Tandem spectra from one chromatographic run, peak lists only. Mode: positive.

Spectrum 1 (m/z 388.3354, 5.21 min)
Product m/z        RelativeIntensity
=====================================
388.3365           11
284.2536           22
283.2509           100
223.0426           3
177.0651           3
176.9905           3
166.9992           3
150.0892           4
148.9891           5
133.0818           3
132.0756           72
130.9738           3
129.0738           3
114.0611           7
70.0299            3

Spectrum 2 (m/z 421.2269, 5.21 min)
Product m/z        RelativeIntensity
=====================================
421.2280           92
419.2711           13
419.1754           46
322.1348           17
321.1332           85
311.9312           9
223.0340           10
221.0367           34
168.0024           11
167.0008           20
148.9878           100
146.9580           50
130.9751           92
112.9628           12
100.9606           10
98.9464            8

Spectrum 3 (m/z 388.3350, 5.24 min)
Product m/z        RelativeIntensity
=====================================
388.3362           26
284.2539           23
283.2509           100
225.0245           3
176.9857           3
150.0871           9
148.9860           6
133.0788           5
132.0759           64
130.9746           5
114.0624           6
88.0428            5

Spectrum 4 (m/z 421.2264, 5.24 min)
Product m/z        RelativeIntensity
=====================================
421.2276           100
419.1758           16
393.9641           19
331.9448           11
321.1314           75
223.0314           8
221.0351           43
217.0672           9
187.0101           8
165.9711           8
148.9873           55
146.9577           62
130.9760           83
116.9583           9
112.9624           9
86.9436            9

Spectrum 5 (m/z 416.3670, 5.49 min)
Product m/z        RelativeIntensity
=====================================
298.2709           19
297.2668           100
284.2543           8
283.2490           19
85.0709            5

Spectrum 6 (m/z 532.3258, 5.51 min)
Product m/z        RelativeIntensity
=====================================
532.3263           21
530.3541           2
529.3484           2
408.3336           5
313.2875           2
312.2866           21
311.2836           100
309.2621           2
222.0228           3
147.0929           2
142.0575           3
102.0611           12

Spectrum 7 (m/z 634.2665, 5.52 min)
Product m/z        RelativeIntensity
=====================================
634.2659           20
512.2787           3
511.2867           6
510.2812           36
369.3466           5
368.3442           14
313.2894           2
312.2865           22
311.2830           100
244.0060           1
206.0081           1
205.0139           1
204.0120           14
146.9492           1
142.9136           6

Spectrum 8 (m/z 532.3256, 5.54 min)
Product m/z        RelativeIntensity
=====================================
532.3261           19
529.3506           4
408.3412           7
313.2906           5
312.2851           26
311.2835           100
129.0791           3
102.0610           9

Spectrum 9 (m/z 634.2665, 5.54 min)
Product m/z        RelativeIntensity
=====================================
634.2655           21
542.2434           2
512.2862           6
511.2827           8
510.2809           32
467.1871           4
369.3439           4
368.3415           14
313.2857           2
312.2872           19
311.2841           100
206.0089           2
204.0113           16
142.9122           4

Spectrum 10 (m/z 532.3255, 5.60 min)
Product m/z        RelativeIntensity
=====================================
532.3257           24
529.3516           4
408.3422           6
312.2862           29
311.2829           100
102.0620           6

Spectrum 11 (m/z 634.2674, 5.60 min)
Product m/z        RelativeIntensity
=====================================
634.2684           22
513.2872           2
512.2820           2
511.2860           10
510.2807           37
369.3427           4
368.3438           14
313.2962           2
312.2867           25
311.2839           100
205.0118           4
204.0116           17
142.9135           7
83.0517            2

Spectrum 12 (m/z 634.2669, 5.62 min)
Product m/z        RelativeIntensity
=====================================
634.2649           26
589.2876           6
512.2820           5
511.2835           14
510.2782           37
369.3481           5
368.3403           20
312.2868           22
311.2838           100
204.0114           20

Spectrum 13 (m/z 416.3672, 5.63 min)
Product m/z        RelativeIntensity
=====================================
416.3644           20
313.2931           4
312.2860           35
311.2827           100
297.2714           2
283.2520           3
150.0889           11
133.0784           7
132.0757           81
119.0569           4
115.0683           2
114.0624           12
110.0424           2
88.0441            6
84.0506            2

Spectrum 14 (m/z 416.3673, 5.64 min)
Product m/z        RelativeIntensity
=====================================
416.3675           26
313.2931           4
312.2874           23
311.2829           100
297.2764           1
150.0893           6
133.0798           4
132.0757           79
119.0603           2
115.0671           1
114.0635           13
97.0693            2
95.0544            1
89.0465            1
88.0436            8
84.0493            2
71.0513            1
70.0300            3

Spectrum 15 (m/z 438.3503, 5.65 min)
Product m/z        RelativeIntensity
=====================================
438.3497           100
397.1596           2
396.1639           8
395.1574           25
326.1977           4
301.1062           2
133.0788           11
132.0759           57
126.0262           2

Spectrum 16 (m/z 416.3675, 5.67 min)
Product m/z        RelativeIntensity
=====================================
416.3676           21
312.2872           15
311.2823           100
150.0866           6
133.0785           5
132.0755           71
119.0607           3
114.0620           12
88.0447            6
84.0463            2
81.0355            3

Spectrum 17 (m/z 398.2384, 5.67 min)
Product m/z        RelativeIntensity
=====================================
398.2376           100
396.2248           5
396.1575           22
395.1580           6

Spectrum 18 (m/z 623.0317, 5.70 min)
Product m/z        RelativeIntensity
=====================================
623.0322           89
558.0143           32
541.0082           11
540.0034           100
477.9854           41
475.9896           23
457.9793           7
455.9817           21
415.9662           13
413.9708           15
395.9586           4
393.9636           26
373.9556           4
353.9484           4
351.9500           8
331.9440           11
291.9244           4
290.9142           5
289.9304           7

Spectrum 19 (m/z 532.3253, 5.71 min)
Product m/z        RelativeIntensity
=====================================
532.3257           23
529.3441           2
437.1863           1
409.3416           2
408.3380           6
363.1730           1
313.2936           2
312.2876           27
311.2835           100
256.0009           1
222.0224           2
171.0412           1
146.9463           1
142.0565           2
120.0546           2
103.0646           1
102.0604           10
101.0294           1

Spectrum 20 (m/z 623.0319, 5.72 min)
Product m/z        RelativeIntensity
=====================================
623.0311           88
558.0151           31
541.0062           9
540.0039           100
478.9802           4
477.9857           38
475.9893           23
457.9784           6
455.9821           18
415.9655           12
413.9709           14
395.9609           5
393.9635           21
353.9481           5
351.9507           10
331.9418           12
329.9473           5
291.9268           4
290.9147           4
289.9315           7
269.9241           5
125.9656           4

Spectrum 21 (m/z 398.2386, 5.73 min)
Product m/z        RelativeIntensity
=====================================
398.2396           100
197.0588           3

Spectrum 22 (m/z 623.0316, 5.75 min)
Product m/z        RelativeIntensity
=====================================
623.0319           79
558.0159           32
541.0062           9
540.0040           100
478.9839           5
477.9859           38
475.9899           22
457.9795           7
455.9832           20
415.9671           13
413.9711           13
393.9634           23
353.9465           5
351.9507           8
333.9396           5
331.9449           13
329.9473           5
290.9152           5
289.9307           7
287.9370           5
269.9240           5
125.9648           5

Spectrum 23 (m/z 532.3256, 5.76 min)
Product m/z        RelativeIntensity
=====================================
532.3276           21
437.1879           3
408.3368           7
313.2908           4
312.2898           22
311.2837           100
142.0591           3
111.0903           3
102.0631           8
95.0555            3

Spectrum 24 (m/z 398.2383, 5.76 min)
Product m/z        RelativeIntensity
=====================================
398.2376           100
397.1758           21

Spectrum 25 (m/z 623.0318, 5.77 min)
Product m/z        RelativeIntensity
=====================================
623.0320           92
558.0148           32
541.0086           9
540.0038           100
478.9849           5
477.9853           38
475.9896           24
457.9798           6
455.9834           22
415.9659           14
413.9712           14
395.9611           4
393.9626           22
373.9570           4
351.9507           10
333.9401           5
331.9449           11
291.9253           4
290.9144           4
289.9306           7
269.9242           5

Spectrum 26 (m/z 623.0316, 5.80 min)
Product m/z        RelativeIntensity
=====================================
623.0316           86
558.0151           33
541.0046           9
540.0042           100
477.9854           38
475.9896           22
457.9791           8
455.9821           21
415.9662           15
413.9706           16
395.9594           4
393.9642           22
353.9460           4
351.9504           8
331.9444           13
329.9485           5
291.9267           4
290.9146           5
289.9306           8
287.9344           4
274.9179           4
125.9644           4

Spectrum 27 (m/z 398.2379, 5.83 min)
Product m/z        RelativeIntensity
=====================================
398.2374           100
312.2878           14
311.2819           49
95.0557            9

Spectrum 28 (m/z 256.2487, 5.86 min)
Product m/z        RelativeIntensity
=====================================
256.2484           100
229.0448           2
211.0360           1
172.1503           2
155.0355           2
130.0954           2
116.0788           4
102.0608           14
100.0453           1
95.0554            2
88.0436            7
83.0522            3
74.0265            1

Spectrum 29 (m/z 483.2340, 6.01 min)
Product m/z        RelativeIntensity
=====================================
483.2315           81
160.9240           4
144.9088           6
142.9140           100

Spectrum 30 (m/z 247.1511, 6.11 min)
Product m/z        RelativeIntensity
=====================================
154.0494           21
148.0612           21
135.0541           6
125.0622           9
124.0591           100
120.0541           30
98.0305            7
83.0259            5

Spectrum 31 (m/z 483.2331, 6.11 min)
Product m/z        RelativeIntensity
=====================================
483.2332           88
144.9094           6
142.9142           100

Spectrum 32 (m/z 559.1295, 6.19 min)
Product m/z        RelativeIntensity
=====================================
559.1281           100
263.1200           3

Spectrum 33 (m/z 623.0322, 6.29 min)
Product m/z        RelativeIntensity
=====================================
623.0310           92
558.0152           31
541.0081           10
540.0036           100
477.9847           38
475.9895           22
457.9781           6
455.9822           20
415.9654           16
413.9714           15
395.9586           4
393.9632           23
391.9676           4
373.9561           5
353.9458           5
351.9503           10
333.9391           5
331.9441           14
311.9341           4
291.9268           4
289.9302           8
269.9234           4

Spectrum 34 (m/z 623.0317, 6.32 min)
Product m/z        RelativeIntensity
=====================================
623.0312           84
558.0150           31
541.0053           10
540.0038           100
477.9855           39
475.9905           19
457.9776           7
455.9828           19
415.9666           14
413.9696           15
395.9574           4
393.9645           24
373.9554           4
353.9480           5
351.9505           8
333.9384           5
331.9434           14
329.9485           4
291.9271           4
290.9138           4
289.9303           8
287.9355           4

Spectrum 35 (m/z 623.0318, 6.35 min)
Product m/z        RelativeIntensity
=====================================
623.0312           84
558.0152           31
541.0058           9
540.0044           100
477.9849           34
475.9892           21
457.9773           6
455.9828           20
415.9656           13
413.9712           14
395.9596           4
393.9633           25
373.9570           5
353.9427           6
351.9504           9
333.9395           4
331.9436           12
291.9274           4
290.9132           4
289.9306           7
287.9327           4
269.9230           4

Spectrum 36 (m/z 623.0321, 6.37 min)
Product m/z        RelativeIntensity
=====================================
623.0315           91
558.0148           33
541.0085           11
540.0043           100
477.9850           40
475.9896           23
457.9766           6
455.9831           20
415.9656           14
413.9708           13
395.9612           4
393.9629           24
373.9568           5
353.9460           5
351.9510           9
331.9430           12
329.9480           4
289.9303           7
287.9353           4
269.9230           5

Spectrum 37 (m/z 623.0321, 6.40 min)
Product m/z        RelativeIntensity
=====================================
623.0320           86
559.0184           4
558.0148           32
541.0068           11
540.0038           100
478.9818           4
477.9860           38
475.9896           25
457.9782           7
455.9828           20
415.9666           14
413.9702           14
395.9573           6
393.9637           24
353.9478           5
351.9497           9
331.9444           14
290.9153           5
289.9305           9
287.9360           4
269.9244           4
125.9646           5

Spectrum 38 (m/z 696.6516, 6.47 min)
Product m/z        RelativeIntensity
=====================================
696.6520           25
524.4783           4
523.4878           17
522.4869           27
423.2035           4
312.2860           22
311.2834           100
309.2639           4
299.2475           5
298.2589           5

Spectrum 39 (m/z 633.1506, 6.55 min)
Product m/z        RelativeIntensity
=====================================
633.1495           100
361.0154           2
358.0543           2
357.0621           4
356.0600           2
355.0636           5
299.2475           2
299.0498           3
224.0470           3
194.9841           2

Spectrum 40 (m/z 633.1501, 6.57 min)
Product m/z        RelativeIntensity
=====================================
633.1497           100
373.0889           1
362.0104           1
361.0165           1
359.0210           1
358.0531           1
357.0531           2
356.0639           2
355.0638           3
301.0503           2
300.0445           1
299.0538           1
286.9915           1
284.9947           2
268.9879           1
225.0261           1
223.0395           1
220.1080           1
211.0751           1
167.0322           1

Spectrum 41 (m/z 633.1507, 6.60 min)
Product m/z        RelativeIntensity
=====================================
633.1494           100
361.0274           2
359.0587           2
358.0579           3
357.0587           5
356.0602           3
355.0576           3
301.0435           2
300.0525           2
299.0548           1
286.9981           3
284.9974           1
225.0497           2
224.0450           1
223.0482           1
194.9837           3
184.8689           1

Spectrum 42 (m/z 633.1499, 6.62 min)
Product m/z        RelativeIntensity
=====================================
633.1509           100
631.4638           3
357.0606           8
355.0593           3
301.0476           3
286.9977           4
236.1081           5
223.0441           6
194.9839           3
184.8696           3
158.9435           3

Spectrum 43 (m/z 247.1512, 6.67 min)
Product m/z        RelativeIntensity
=====================================
189.0946           2
172.0872           3
165.0910           6
154.0509           10
148.0626           18
125.0644           5
124.0598           100
120.0540           10
107.0310           9
98.0290            4
83.0285            4
70.0324            3

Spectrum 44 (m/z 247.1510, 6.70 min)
Product m/z        RelativeIntensity
=====================================
165.0936           11
154.0493           16
149.0653           2
148.0629           21
125.0630           4
124.0604           100
120.0534           10
107.0311           7
103.0250           2
98.0277            5
83.0277            6
70.0293            3

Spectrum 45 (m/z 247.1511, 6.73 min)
Product m/z        RelativeIntensity
=====================================
165.0906           9
154.0516           6
149.0644           6
148.0627           25
125.0615           10
124.0596           100
120.0522           17
107.0315           8
103.0254           5
98.0266            4
91.0230            3
83.0274            4

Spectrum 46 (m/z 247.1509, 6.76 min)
Product m/z        RelativeIntensity
=====================================
189.0941           3
165.0901           9
154.0514           7
149.0648           2
148.0626           19
125.0610           4
124.0602           100
120.0528           6
107.0305           13
83.0275            4

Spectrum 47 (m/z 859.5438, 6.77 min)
Product m/z        RelativeIntensity
=====================================
859.5432           100
856.2109           1
194.9816           1

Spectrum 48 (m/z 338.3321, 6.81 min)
Product m/z        RelativeIntensity
=====================================
338.3291           54
303.2926           28
163.1249           26
149.1081           62
135.0910           72
128.0800           28
125.0689           34
121.0731           60
114.0631           52
111.0881           23
111.0516           31
109.0723           36
107.0559           63
100.0455           53
97.0709            76
97.0340            58
95.0538            56
93.0383            65
83.0520            100
81.0360            41
79.0208            32
69.0346            27

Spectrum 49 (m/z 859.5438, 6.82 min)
Product m/z        RelativeIntensity
=====================================
859.5428           100
857.2104           2
565.5142           2

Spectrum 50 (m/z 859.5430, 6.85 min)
Product m/z        RelativeIntensity
=====================================
859.5449           100
859.4194           5
859.1823           6
858.1872           5

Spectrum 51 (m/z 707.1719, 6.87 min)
Product m/z        RelativeIntensity
=====================================
707.1697           100
704.4873           2
431.0755           3
361.0216           2
357.0632           7
301.0466           4
299.0499           3
225.0307           3
223.0424           3
194.9831           6
184.0500           2

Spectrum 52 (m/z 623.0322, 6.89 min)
Product m/z        RelativeIntensity
=====================================
623.0322           90
558.0152           32
541.0050           9
540.0041           100
478.9813           4
477.9851           38
475.9888           22
457.9803           7
455.9826           18
415.9659           15
413.9709           12
395.9602           4
393.9629           25
353.9456           4
351.9501           9
331.9447           10
329.9489           5
291.9265           4
290.9159           4
289.9315           6
287.9347           4
125.9637           4

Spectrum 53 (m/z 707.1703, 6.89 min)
Product m/z        RelativeIntensity
=====================================
707.1702           100
705.4192           1
704.4514           1
509.4536           1
431.0760           1
373.0864           2
361.0184           1
360.0192           1
359.0231           1
357.0586           4
356.0624           3
355.0620           2
311.2866           1
300.0549           1
299.0531           2
284.9984           2
281.0391           1
225.0420           1
225.0278           1
224.0495           1
223.0459           3
194.9829           5

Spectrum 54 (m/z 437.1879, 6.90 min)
Product m/z        RelativeIntensity
=====================================
437.1870           100
326.2016           5
303.1070           6
301.1049           6
229.1340           14

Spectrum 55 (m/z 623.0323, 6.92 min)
Product m/z        RelativeIntensity
=====================================
623.0318           86
558.0146           34
541.0060           10
540.0040           100
477.9855           36
475.9904           23
457.9795           6
455.9820           18
415.9662           15
413.9699           15
395.9576           4
393.9638           23
373.9569           5
353.9470           5
351.9513           7
349.9547           4
331.9431           11
329.9474           4
291.9257           5
289.9303           7
269.9233           5
125.9646           4

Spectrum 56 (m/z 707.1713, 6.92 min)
Product m/z        RelativeIntensity
=====================================
707.1694           100
705.4906           1
431.0848           2
362.0157           1
361.0227           1
360.0195           1
359.0207           3
357.0592           5
356.0621           3
355.0611           3
301.0482           1
300.0546           2
299.0523           3
287.0031           2
284.9962           3
268.9825           1
225.0508           1
225.0253           1
224.0453           2
223.0455           4
198.9571           1
194.9837           6

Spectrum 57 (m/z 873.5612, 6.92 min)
Product m/z        RelativeIntensity
=====================================
873.5594           100
711.5150           1
579.5454           1
323.0928           1

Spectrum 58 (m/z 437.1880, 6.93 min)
Product m/z        RelativeIntensity
=====================================
437.1873           100
326.1952           7
303.1021           7
299.2473           6
229.1349           9
211.1209           10
184.8680           13
85.0679            7

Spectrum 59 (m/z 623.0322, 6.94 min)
Product m/z        RelativeIntensity
=====================================
623.0317           92
558.0154           35
541.0050           9
540.0037           100
478.9876           5
477.9854           37
475.9888           24
457.9801           7
455.9821           20
415.9666           16
413.9703           15
395.9596           4
393.9631           22
373.9584           4
353.9451           6
351.9503           11
333.9391           5
331.9431           13
290.9160           5
289.9304           7
287.9355           4
269.9225           4

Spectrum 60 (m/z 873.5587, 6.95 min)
Product m/z        RelativeIntensity
=====================================
873.5605           100

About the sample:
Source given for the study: Skin microbe isolates
Instrument: impact HD
Extract: SPE HLB, 100% MeOH elution
Setting: human skin isolate
Material: culture extract of skin isolate
Medium: TSB
Title: Human Skin Microbiome Isolates
